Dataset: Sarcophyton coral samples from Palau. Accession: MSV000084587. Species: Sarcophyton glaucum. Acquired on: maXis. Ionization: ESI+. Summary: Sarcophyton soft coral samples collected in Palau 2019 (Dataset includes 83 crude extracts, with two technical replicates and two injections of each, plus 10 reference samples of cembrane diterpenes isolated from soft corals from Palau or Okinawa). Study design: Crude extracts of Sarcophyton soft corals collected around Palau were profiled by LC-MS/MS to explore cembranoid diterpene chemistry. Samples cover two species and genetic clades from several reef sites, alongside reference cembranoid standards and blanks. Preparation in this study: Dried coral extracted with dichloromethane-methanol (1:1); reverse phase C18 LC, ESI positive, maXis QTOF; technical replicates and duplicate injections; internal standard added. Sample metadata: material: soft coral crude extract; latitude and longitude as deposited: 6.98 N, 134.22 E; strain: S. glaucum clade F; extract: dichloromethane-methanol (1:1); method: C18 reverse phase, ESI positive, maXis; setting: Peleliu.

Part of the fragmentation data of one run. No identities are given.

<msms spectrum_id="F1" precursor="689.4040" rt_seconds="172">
<mz>355.179 357.195 356.183 358.198 337.168 359.206</mz>
<intensity>1.00 0.82 0.20 0.18 0.06 0.04</intensity>
</msms>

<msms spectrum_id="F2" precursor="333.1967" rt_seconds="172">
<mz>149.074 131.062 145.078 157.080 159.095 105.043 147.094 171.097 143.063 119.060 169.082 133.078 159.060 107.059 187.093 183.099 147.059 173.112 175.093 155.064 117.044 135.058 93.042 199.095 184.069 211.131 185.115 161.074</mz>
<intensity>1.00 0.41 0.33 0.31 0.30 0.30 0.29 0.24 0.24 0.24 0.24 0.23 0.22 0.22 0.21 0.20 0.19 0.18 0.18 0.18 0.17 0.17 0.17 0.17 0.16 0.15 0.14 0.14</intensity>
</msms>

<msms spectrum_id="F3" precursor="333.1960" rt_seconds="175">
<mz>149.075 145.078 159.095 133.077 131.062 105.042 143.063 93.042 169.081 147.095 175.091 161.075 197.115 119.060 187.093 107.058 157.080 183.097 109.074 211.131 171.098 195.098 163.091 145.042 135.093 213.110 135.058 147.059</mz>
<intensity>1.00 0.70 0.62 0.61 0.61 0.55 0.55 0.53 0.53 0.50 0.50 0.47 0.46 0.45 0.44 0.43 0.42 0.37 0.35 0.35 0.34 0.33 0.31 0.31 0.29 0.29 0.29 0.28</intensity>
</msms>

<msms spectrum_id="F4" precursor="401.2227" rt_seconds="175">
<mz>399.207 401.224 339.182 340.186 341.200 343.219 145.081 93.043 197.037 369.203 128.041 215.129 157.079 115.934 175.095 185.114 141.001 119.058 339.113 373.163 130.056 92.030 182.085 212.899 301.135 158.051 342.198 353.170</mz>
<intensity>1.00 0.48 0.29 0.13 0.07 0.06 0.05 0.05 0.04 0.04 0.04 0.04 0.04 0.04 0.04 0.04 0.03 0.03 0.03 0.03 0.03 0.03 0.03 0.03 0.03 0.03 0.03 0.03</intensity>
</msms>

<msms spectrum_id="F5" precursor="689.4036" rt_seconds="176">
<mz>357.195 355.179 355.216 371.174 339.183 358.200 343.215 356.182 354.168 371.213 359.209 356.219 341.200 373.190 353.163 375.243 372.180 340.185 339.149 344.219 387.175 342.204 337.166 360.214 327.219 687.386 338.175 295.116</mz>
<intensity>1.00 0.58 0.28 0.26 0.24 0.23 0.19 0.15 0.14 0.10 0.10 0.09 0.08 0.08 0.07 0.06 0.06 0.06 0.05 0.04 0.03 0.03 0.03 0.03 0.03 0.03 0.02 0.02</intensity>
</msms>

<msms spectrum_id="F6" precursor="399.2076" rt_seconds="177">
<mz>399.208 339.183 340.184 397.189 341.193 357.199 105.044 197.113 115.937 358.198 359.207 146.081 337.141 304.092 159.102 369.195 207.020 91.025 383.175 95.058 169.081 211.044 227.086 133.080 187.131 175.125 334.909 361.179</mz>
<intensity>1.00 0.21 0.04 0.03 0.03 0.02 0.01 0.01 0.01 0.01 0.01 0.01 0.01 0.01 0.01 0.01 0.01 0.01 0.01 0.01 0.01 0.01 0.01 0.01 0.01 0.01 0.01 0.01</intensity>
</msms>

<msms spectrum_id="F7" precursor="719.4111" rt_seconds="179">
<mz>371.212 372.215 387.207 355.179 401.222 373.196 399.210 369.196 385.192 388.207</mz>
<intensity>1.00 0.23 0.13 0.06 0.05 0.05 0.03 0.03 0.02 0.02</intensity>
</msms>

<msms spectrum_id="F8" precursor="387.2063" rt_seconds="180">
<mz>387.206 385.194 359.182 341.166 133.077 171.097 143.063 369.190 107.061 327.186 327.221 327.149 243.087 335.138 159.096 217.070 339.183 197.077 219.084 227.048 325.204 133.040 209.086 253.118 173.075 189.068 219.043 251.163</mz>
<intensity>1.00 0.42 0.08 0.07 0.06 0.06 0.04 0.04 0.04 0.04 0.04 0.04 0.03 0.03 0.03 0.03 0.03 0.03 0.03 0.03 0.03 0.02 0.02 0.02 0.02 0.02 0.02 0.02</intensity>
</msms>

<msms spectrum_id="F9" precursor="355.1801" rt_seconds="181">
<mz>355.178 339.185 353.162 353.200 93.042 159.097 183.100 337.172 141.049 171.096 155.063 341.177 184.068 169.081 137.071 340.187 109.075 201.068 95.059 119.051 211.132 215.133 225.108 161.075 109.040 311.177 215.091 112.051</mz>
<intensity>1.00 0.66 0.27 0.07 0.06 0.05 0.05 0.05 0.05 0.04 0.04 0.04 0.04 0.04 0.04 0.04 0.04 0.04 0.03 0.03 0.03 0.03 0.03 0.03 0.03 0.03 0.03 0.03</intensity>
</msms>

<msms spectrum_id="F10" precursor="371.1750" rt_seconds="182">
<mz>371.174 353.160 369.160 355.176 271.920 229.906 182.088 297.982 369.191 309.934 329.162 327.152 119.060 107.057 251.163 299.149 135.096 327.186 354.170 157.083 353.199 171.095 341.162 201.115 235.082 184.990 337.167 331.177</mz>
<intensity>1.00 0.05 0.05 0.04 0.03 0.03 0.03 0.03 0.03 0.03 0.03 0.02 0.02 0.02 0.02 0.02 0.02 0.02 0.02 0.02 0.02 0.02 0.02 0.02 0.02 0.02 0.02 0.02</intensity>
</msms>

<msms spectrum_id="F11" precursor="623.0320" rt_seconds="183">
<mz>623.032 540.004 477.985 558.014 393.964 475.989 455.983 415.966 413.971 541.008 331.944 351.952 457.977 289.933</mz>
<intensity>1.00 0.81 0.29 0.25 0.16 0.14 0.13 0.10 0.09 0.08 0.08 0.06 0.05 0.04</intensity>
</msms>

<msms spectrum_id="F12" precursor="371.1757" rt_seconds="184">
<mz>371.175 369.159 355.178 369.196 209.115 334.174 133.077 341.162 215.131 337.167 100.944 353.180 95.022 247.919 117.044 327.145 151.049 191.090 339.138 107.058 145.081 270.966 185.079 162.989 159.059 352.181 109.040 81.040</mz>
<intensity>1.00 0.33 0.13 0.13 0.08 0.08 0.08 0.07 0.07 0.06 0.06 0.06 0.06 0.06 0.06 0.06 0.06 0.06 0.06 0.06 0.06 0.05 0.05 0.05 0.05 0.05 0.05 0.05</intensity>
</msms>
